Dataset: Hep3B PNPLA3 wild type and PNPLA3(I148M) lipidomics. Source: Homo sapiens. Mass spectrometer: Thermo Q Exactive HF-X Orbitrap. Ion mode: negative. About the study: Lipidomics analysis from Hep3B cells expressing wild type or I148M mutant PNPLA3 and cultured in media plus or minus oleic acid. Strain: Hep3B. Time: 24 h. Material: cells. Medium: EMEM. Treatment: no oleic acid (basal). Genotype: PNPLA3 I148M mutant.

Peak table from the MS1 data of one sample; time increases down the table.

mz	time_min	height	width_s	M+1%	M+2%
798.5298	11.36	2.3e5	9	-	-
222.8777	11.36	1.9e5	4	-	-
759.3911	11.36	1.5e5	8	-	-
893.2811	11.38	3.3e5	4	-	-
770.7220	11.38	3.2e5	11	-	-
758.4009	11.38	3.2e5	10	-	-
877.9199	11.38	2.8e5	4	-	-
795.9748	11.38	2.2e5	12	-	-
325.1842	11.38	2.0e5	16	-	-
823.5470	11.38	1.9e5	8	-	-
1670.1314	11.38	1.7e5	5	-	-
701.5832	11.38	1.7e5	4	-	-
1513.0491	11.39	2.8e5	7	103	-
802.1469	11.39	2.5e5	8	-	-
809.2283	11.39	2.3e5	12	-	-
789.5281	11.41	1.5e5	5	-	-
1586.1366	11.42	2.8e5	15	86	49
1299.7796	11.42	1.9e5	6	-	-
1536.1102	11.42	1.2e5	8	-	-
1505.0763	11.43	1.9e5	7	121	-
773.5746	11.43	1.1e5	4	-	-
815.5103	11.45	2.7e5	12	-	-
932.5184	11.45	1.8e5	11	-	-
894.5479	11.45	1.3e5	9	-	-
1532.0853	11.45	9.7e4	5	-	-
1446.0524	11.48	2.1e5	6	-	-
1540.0574	11.48	1.4e5	9	67	-
1544.0853	11.48	1.1e5	12	-	-
455.4107	11.48	9.9e4	31	-	-
1430.0224	11.49	1.7e5	3	89	-
938.5357	11.49	1.6e5	11	-	-
844.4666	11.49	1.6e5	6	-	-
845.5352	11.49	1.6e5	21	-	-
850.4833	11.49	1.5e5	10	-	-
708.9729	11.49	7.6e4	6	-	-
714.1570	11.51	1.7e5	6	-	-
495.4785	11.51	8.9e4	46	-	-
1500.0898	11.54	1.9e5	11	-	-
1456.0364	11.54	1.3e5	8	100	55
860.5853	11.54	8.9e4	9	-	-
1527.0400	11.54	7.8e4	5	-	-
702.5891	11.54	7.1e4	16	-	-
242.1761	11.54	6.4e4	5	-	-
894.4832	11.55	2.1e5	9	47	-
202.6373	11.55	5.4e4	6	-	-
1552.0579	11.57	2.2e5	7	96	58
1594.1008	11.57	1.7e5	11	69	33
339.1998	11.57	1.1e5	17	-	-
812.5813	11.57	8.4e4	9	-	-
826.6067	11.57	8.3e4	3	-	-
202.6328	11.57	6.7e4	7	-	-
824.4873	11.57	5.6e4	8	-	-
815.6493	11.57	5.4e4	7	-	-
1568.0901	11.58	2.4e5	10	85	33
878.5153	11.58	2.1e5	9	64	-
876.4993	11.58	1.8e5	7	-	-
746.4308	11.58	1.3e5	8	-	-
734.6887	11.58	1.1e5	10	-	-
854.5121	11.58	1.0e5	6	-	-
810.9535	11.58	8.8e4	6	-	-
1542.0725	11.58	8.6e4	15	88	-
280.9831	11.58	6.7e4	7	-	-
831.6483	11.58	6.5e4	9	-	-
727.6006	11.58	6.5e4	12	-	-
711.6540	11.58	6.5e4	9	-	-
297.1621	11.58	6.4e4	17	-	-
735.6770	11.58	6.3e4	4	-	-
748.6151	11.58	5.6e4	8	-	-
1482.0537	11.59	1.9e5	5	94	-
870.4820	11.59	1.8e5	9	46	-
735.5821	11.59	1.8e5	11	-	-
890.5931	11.59	1.4e5	8	-	-
226.9781	11.59	1.1e5	7	-	-
900.4992	11.59	1.1e5	11	-	-
723.4972	11.59	1.0e5	7	56	-
297.1530	11.59	9.2e4	11	-	-
236.1051	11.59	8.5e4	37	-	-
219.8784	11.59	5.9e4	12	-	-
777.6322	11.61	2.6e5	22	-	-
740.9077	11.61	1.1e5	8	-	-
742.6316	11.61	9.8e4	14	71	-
858.5278	11.63	1.7e5	9	63	-
841.5292	11.64	1.0e5	14	-	-
221.1545	11.64	5.9e4	11	-	-
344.9791	11.65	8.1e4	17	-	-
1563.1326	11.70	1.3e5	16	-	-
736.5832	11.70	1.0e5	49	-	-
832.5332	11.71	1.7e5	5	-	-
1555.1652	11.71	1.7e5	9	109	-
1529.1489	11.71	1.3e5	10	68	-
734.5352	11.71	1.1e5	9	-	-
798.0138	11.73	1.7e5	13	-	-
705.5271	11.73	9.5e4	9	-	-
1550.2141	11.74	3.0e5	8	91	46
787.5739	11.74	1.4e5	7	-	-
797.1955	11.74	1.3e5	11	55	-
911.5838	11.74	8.8e4	9	-	-
499.4361	11.74	4.7e4	11	-	-
1581.1817	11.76	3.3e5	10	86	43
791.0798	11.76	1.3e5	13	-	-
